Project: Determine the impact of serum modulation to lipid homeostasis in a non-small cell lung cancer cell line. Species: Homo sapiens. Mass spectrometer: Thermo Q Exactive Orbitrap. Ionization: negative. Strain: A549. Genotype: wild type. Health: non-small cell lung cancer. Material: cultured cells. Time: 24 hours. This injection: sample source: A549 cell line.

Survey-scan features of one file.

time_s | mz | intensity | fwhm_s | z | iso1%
1103 | 790.607 | 2.3e6 | 7 | - | -
1103 | 807.663 | 2.2e6 | 6 | 1 | 32
1103 | 789.604 | 2.1e6 | 7 | - | -
1103 | 778.566 | 4.6e6 | 7 | 1 | 43
1103 | 803.651 | 2.8e6 | 7 | 1 | 56
1103 | 797.631 | 2.2e6 | 7 | 1 | 54
1103 | 775.602 | 1.6e6 | 7 | - | -
1103 | 788.601 | 1.4e6 | 7 | - | -
1103 | 787.597 | 1.3e6 | 6 | - | -
1103 | 786.593 | 1.1e6 | 7 | - | -
1103 | 811.677 | 7.7e5 | 7 | 1 | 24
1103 | 784.587 | 7.0e5 | 6 | - | -
1103 | 785.590 | 6.8e5 | 7 | - | -
1103 | 582.512 | 5.9e5 | 6 | 1 | 43
1104 | 810.674 | 8.0e5 | 7 | - | -
1104 | 959.221 | 4.0e5 | 994 | - | -
1104 | 891.633 | 4.0e5 | 12 | 1 | 39
1105 | 698.517 | 1.7e6 | 7 | 1 | 39
1105 | 776.605 | 7.0e5 | 7 | 1 | 34
1105 | 744.173 | 5.3e5 | 1000 | - | -
1105 | 883.606 | 5.3e5 | 12 | - | -
1105 | 748.572 | 3.3e5 | 10 | - | -
1105 | 1088.224 | 2.9e5 | 136 | - | -
1105 | 817.625 | 1.8e7 | 10 | 1 | 71
1105 | 823.645 | 8.5e6 | 10 | 1 | 36
1105 | 813.612 | 7.6e6 | 10 | - | -
1105 | 1149.255 | 4.1e6 | 996 | 1 | 38
1105 | 872.570 | 1.8e6 | 12 | - | -
1105 | 895.179 | 1.2e6 | 997 | 1 | 29
1105 | 959.194 | 1.0e6 | 1000 | 1 | 36
1105 | 1151.234 | 6.8e5 | 135 | - | -
1105 | 797.565 | 5.6e5 | 12 | 1 | 45
1105 | 757.604 | 4.7e5 | 9 | 1 | 65
1105 | 701.527 | 4.4e5 | 8 | 1 | 46
1105 | 1147.239 | 3.5e5 | 139 | - | -
1105 | 881.602 | 3.2e5 | 14 | - | -
1105 | 1128.256 | 3.2e5 | 137 | - | -
1105 | 755.597 | 3.0e5 | 9 | - | -
1106 | 804.583 | 4.5e7 | 10 | 1 | 49
1106 | 807.592 | 2.8e7 | 10 | 1 | 47
